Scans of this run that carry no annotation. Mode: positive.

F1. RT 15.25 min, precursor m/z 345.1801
91.0499	999
109.1029	712
154.1361	416
268.1375	394
269.0007	409
273.1696	477
277.1341	409
312.1153	469
314.0745	697
343.2242	469

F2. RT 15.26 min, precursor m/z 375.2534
105.0700	377
267.1721	999
281.2156	189
310.0839	176
321.2267	207
330.2032	172
333.1457	242
339.2343	495
357.2176	267
373.2102	419

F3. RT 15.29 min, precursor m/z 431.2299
105.0660	999
107.0814	657
119.0255	456
296.1411	639
310.1039	456
321.1560	657
375.1641	500
386.1430	561
415.2518	482
429.2202	736

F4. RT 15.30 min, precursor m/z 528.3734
288.0777	51
314.0938	35
408.2917	39
420.1685	41
434.1879	35
495.1833	32
510.2027	122
511.3551	34
526.2410	713
528.3674	999

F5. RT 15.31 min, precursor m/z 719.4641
97.0585	79
295.2039	86
323.2001	66
341.2073	134
359.2209	999
360.2175	302
361.2342	448
362.2402	83
716.3905	50
717.3666	53

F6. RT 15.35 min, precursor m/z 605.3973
105.0679	413
147.0889	297
273.0392	323
286.1455	274
321.2105	300
323.1984	274
352.2046	274
602.3965	323
602.5138	304
603.3320	999

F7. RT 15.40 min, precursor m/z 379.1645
91.0522	335
103.0498	314
104.0549	230
110.0613	679
112.1026	223
120.0778	999
286.0934	355
360.2239	299
377.1106	234
377.2360	434

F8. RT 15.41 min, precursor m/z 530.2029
284.0988	127
296.1213	139
314.1296	999
315.1328	246
342.1240	548
343.1407	141
513.3118	119
527.2430	629
528.2467	445
528.3528	429

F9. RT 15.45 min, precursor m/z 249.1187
89.0343	191
91.0505	999
93.0692	163
103.0471	179
108.0915	163
110.0729	171
121.0574	179
122.0652	163
132.0835	310
165.0714	163

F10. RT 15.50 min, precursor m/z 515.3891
97.0672	48
119.0821	54
145.1282	64
353.2369	49
479.3573	104
497.1889	55
497.3682	999
498.3788	231
499.3794	126
513.2794	94

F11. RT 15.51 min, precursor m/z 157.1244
49.1246	410
97.0027	420
102.0492	999
130.0624	320

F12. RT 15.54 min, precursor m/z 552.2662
277.1317	414
327.1403	139
345.1554	999
346.1658	196
363.1617	650
364.1623	160
414.3134	152
431.1911	255
431.3151	171
550.3784	343

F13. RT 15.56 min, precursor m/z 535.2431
104.1027	277
288.2917	346
342.1323	618
435.2780	307
469.2613	396
503.2475	307
516.2427	326
532.3697	999
533.2327	692
533.4012	949

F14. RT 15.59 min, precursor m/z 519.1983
113.0536	108
270.0752	126
288.0858	122
305.0800	306
312.1247	76
356.1839	219
498.3742	116
516.3466	79
517.3083	153
519.1993	999

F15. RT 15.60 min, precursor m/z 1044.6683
298.2170	139
356.2122	182
445.2792	203
519.1852	115
637.3633	150
671.4344	138
784.4969	120
877.5567	110
990.6405	126
1044.6603	999

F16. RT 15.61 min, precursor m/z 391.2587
103.0611	315
112.0365	315
267.1679	999
285.1085	381
301.8843	428
342.0893	315
357.2383	529
373.2229	654
375.2576	654
389.2391	500

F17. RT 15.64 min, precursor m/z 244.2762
91.0477	999
95.0772	545
103.0640	237
105.0681	504
107.0782	441
108.0443	212
109.0908	287
117.0611	291
125.0640	266
135.1160	379

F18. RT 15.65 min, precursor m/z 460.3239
108.0739	47
120.0887	55
286.2062	127
326.2343	105
362.2999	80
408.3133	176
424.2937	48
427.2868	175
442.2870	66
460.3271	999

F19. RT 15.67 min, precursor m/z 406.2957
101.0570	14
105.0713	24
110.0595	319
111.0616	37
129.0688	21
288.0798	16
376.2672	15
386.2501	14
404.2815	19
406.2963	999

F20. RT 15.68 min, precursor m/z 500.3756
98.0913	363
113.0549	999
114.0562	485
117.0915	476
130.0513	342
136.0352	783
266.1048	363
483.3514	398
498.2676	402
498.3629	446

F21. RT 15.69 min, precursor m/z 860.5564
286.2030	619
321.9684	746
375.2075	844
423.0568	844
440.3319	647
447.1642	732
451.2794	999
459.2516	647
494.1556	732
610.2899	732

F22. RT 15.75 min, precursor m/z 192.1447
91.0501	500
92.0501	150
103.0516	141
105.0706	258
106.1183	57
107.0446	83
108.0478	96
118.8775	40
119.0497	999
119.9392	36

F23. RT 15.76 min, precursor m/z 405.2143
95.0069	430
96.0412	569
99.0349	438
105.0634	601
288.0787	861
292.2241	999
345.2422	471
362.3065	698
369.2292	617
403.2157	569

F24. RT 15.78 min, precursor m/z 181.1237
91.0509	759
93.0641	591
103.0500	695
104.0584	344
105.0671	999
106.0691	320
111.0272	296
121.0958	408
145.1539	336
146.0682	336

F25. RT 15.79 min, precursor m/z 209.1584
99.0393	121
103.0531	64
107.0859	149
109.0951	101
113.0385	78
114.0469	59
115.0554	999
133.0508	63
140.0490	170
169.0843	70

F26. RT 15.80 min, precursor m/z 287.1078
91.0483	95
94.0288	82
103.0520	999
112.0379	625
118.0577	39
120.0794	733
121.0829	208
123.1536	35
241.1011	105
268.2629	132

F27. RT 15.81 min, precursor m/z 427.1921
105.0705	24
107.0718	16
133.0652	22
273.1424	16
309.1389	48
310.1414	18
327.1440	164
328.1430	22
376.2396	21
427.1910	999

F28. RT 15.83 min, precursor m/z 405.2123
97.0657	183
99.0449	220
101.0547	999
117.0724	210
288.0901	380
295.1180	285
299.1909	183
387.1749	308
389.2545	180
403.2659	223

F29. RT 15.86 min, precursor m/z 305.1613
91.0488	450
95.0203	390
96.0436	779
105.0688	450
109.0997	549
113.1024	480
124.0212	400
269.1909	480
289.1900	460
303.1991	999

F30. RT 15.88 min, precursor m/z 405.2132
91.0464	58
99.0424	111
101.0565	999
103.0497	78
109.0607	64
288.1079	67
295.1241	236
369.2616	113
387.1862	190
403.2417	159

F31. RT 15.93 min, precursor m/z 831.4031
309.1339	22
323.1434	74
324.1509	28
327.1439	57
328.1378	20
427.1938	999
428.1985	517
429.1983	125
430.1994	22

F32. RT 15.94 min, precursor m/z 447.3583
95.0806	8
96.0415	185
97.0425	8
121.0979	8
317.2874	5
335.2939	24
430.3302	8
447.3583	999

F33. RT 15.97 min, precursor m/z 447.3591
95.0813	6
96.0410	217
97.0513	11
107.0849	13
109.0986	6
317.2747	6
335.2947	23
352.3199	7
430.3305	12
447.3580	999

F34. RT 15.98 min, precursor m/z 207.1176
89.0364	242
93.0768	274
103.0572	539
105.0666	999
107.0726	223
116.0656	232
125.0032	441
128.0492	190
129.0429	400
134.0040	205

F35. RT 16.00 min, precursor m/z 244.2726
102.0376	229
103.0217	200
105.0677	999
107.0509	533
109.0688	262
115.0544	320
133.0975	346
183.1397	216
193.0876	212
216.0928	262

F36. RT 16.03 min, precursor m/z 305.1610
97.0708	429
101.0540	999
106.0647	438
124.0676	545
153.9458	396
261.0620	438
268.1322	421
286.1533	694
287.2120	892
288.0739	438

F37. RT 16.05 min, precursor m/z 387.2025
99.0383	399
101.0322	249
147.0944	201
270.2755	612
298.0593	209
349.2239	213
356.0992	209
370.1777	233
370.2909	245
385.2370	999

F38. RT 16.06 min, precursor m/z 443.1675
282.0916	41
310.0717	41
323.1866	46
325.0936	43
396.2975	50
409.2871	38
424.2825	277
441.0387	37
441.2971	88
443.1649	999

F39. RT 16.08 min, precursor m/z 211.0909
113.0440	57
114.0363	57
115.0537	999
116.0557	103
140.0475	338
141.0573	43
142.0615	48
168.0710	41
169.0745	99
211.0902	98

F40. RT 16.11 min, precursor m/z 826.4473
101.0564	488
287.1500	122
305.1628	314
306.1597	101
405.2116	999
406.2140	515
407.2153	125
422.2402	440
423.2413	258
427.1908	892

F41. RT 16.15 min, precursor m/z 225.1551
91.0492	201
93.0637	175
94.0589	110
95.0802	138
97.0660	119
101.0208	196
102.0200	214
105.0696	252
107.0513	999
109.0605	194

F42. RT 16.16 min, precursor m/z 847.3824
350.1207	28
371.0891	27
427.1873	114
428.1876	45
436.8688	29
443.1677	999
444.1678	531
445.1730	333
446.1847	64
449.1530	28

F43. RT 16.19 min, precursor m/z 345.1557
98.9818	999
105.0673	142
121.0575	156
130.0609	115
131.0469	128
273.1847	163
300.1365	163
327.2118	115
328.1695	112
343.2084	119

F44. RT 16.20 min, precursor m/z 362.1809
99.0339	282
121.0585	298
155.0641	468
252.8484	282
296.0621	313
343.1111	335
343.2147	361
345.1557	999
346.1527	505
352.7378	282

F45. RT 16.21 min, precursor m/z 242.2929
91.0507	269
105.0651	368
107.0474	999
109.0654	130
111.0682	162
115.0497	130
117.0686	126
130.1573	221
164.0109	139
242.2897	238

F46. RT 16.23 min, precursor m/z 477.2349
95.0840	192
101.0565	655
102.0634	187
120.0832	195
287.1411	257
373.1842	171
381.2306	219
441.3192	181
459.1807	190
475.3529	999

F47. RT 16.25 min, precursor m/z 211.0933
113.0369	39
115.0537	999
116.0549	126
139.0534	36
140.0489	225
141.0537	52
142.0617	41
168.0705	34
169.0782	67
211.0909	43

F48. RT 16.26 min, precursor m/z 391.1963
98.0981	580
107.0816	999
275.1412	569
296.1593	881
316.1902	849
340.1407	580
354.2974	558
373.2195	773
375.2406	558
389.2465	913

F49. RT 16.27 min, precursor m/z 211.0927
115.0537	999
116.0548	117
139.0541	50
140.0493	269
141.0536	66
142.0630	57
167.0621	29
168.0706	59
169.0766	117
211.0898	58

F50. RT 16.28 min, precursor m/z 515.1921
320.1735	33
351.2112	41
365.1529	41
429.1404	38
480.2009	36
482.3346	48
496.2214	41
500.3015	56
513.2572	47
515.1879	999

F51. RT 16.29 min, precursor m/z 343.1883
91.0504	192
98.9819	254
145.0956	94
289.1709	100
294.2160	77
299.1598	90
309.1467	72
311.1964	107
341.1859	999
343.1919	203

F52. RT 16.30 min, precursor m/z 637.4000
107.0838	161
273.1942	323
274.2074	35
283.1884	30
301.1889	206
302.1983	31
319.2026	999
320.2098	151
635.4089	30
637.3990	153

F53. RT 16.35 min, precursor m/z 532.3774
98.0947	73
105.0736	24
288.2827	20
380.2995	14
396.3264	525
397.3318	135
398.3392	67
530.2285	13
530.3590	18
532.3792	999

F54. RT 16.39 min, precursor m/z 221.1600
90.0405	505
91.0437	515
95.0825	999
103.0565	421
105.0790	683
106.8980	421
107.0746	631
109.0223	694
109.1086	442
128.0554	431

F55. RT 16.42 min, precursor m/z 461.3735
107.0824	9
110.0599	245
111.0651	15
335.3111	7
461.3733	999

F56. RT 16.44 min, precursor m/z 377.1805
109.0972	310
122.0555	293
139.1098	436
265.0999	459
325.2281	316
341.2475	425
357.2096	356
359.2295	671
375.2070	999
375.3460	350

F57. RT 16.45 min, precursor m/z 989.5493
341.2202	94
342.2161	132
359.2246	999
360.2271	598
361.2316	90
495.2711	110
497.2687	60
500.2587	60
515.1808	623
516.1895	197

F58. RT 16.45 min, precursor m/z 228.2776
91.0539	404
94.0626	484
95.0986	434
104.0560	424
107.0931	383
110.0691	494
115.0516	999
119.1111	414
139.0724	404
154.0865	515

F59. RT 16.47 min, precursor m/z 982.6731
298.2087	544
340.2556	168
375.2495	181
445.2830	314
446.2813	219
453.3045	166
644.4343	212
869.5729	189
870.5684	252
982.6637	999

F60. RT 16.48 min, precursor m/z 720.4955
244.2646	806
269.1746	506
310.1274	449
311.1913	635
355.2701	464
394.2964	999
459.3484	521
492.1716	464
717.4191	628
718.3616	977

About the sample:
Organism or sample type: Bacteria (unidentified marine isolate)
Instrument: micrOTOF-Q II
Method: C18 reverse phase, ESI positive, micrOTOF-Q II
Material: bacterial culture extract
Extract: ethyl acetate
Medium: A1 liquid medium
Insecticidal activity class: C
Study: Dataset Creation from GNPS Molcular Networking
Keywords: Marine, Bacteria
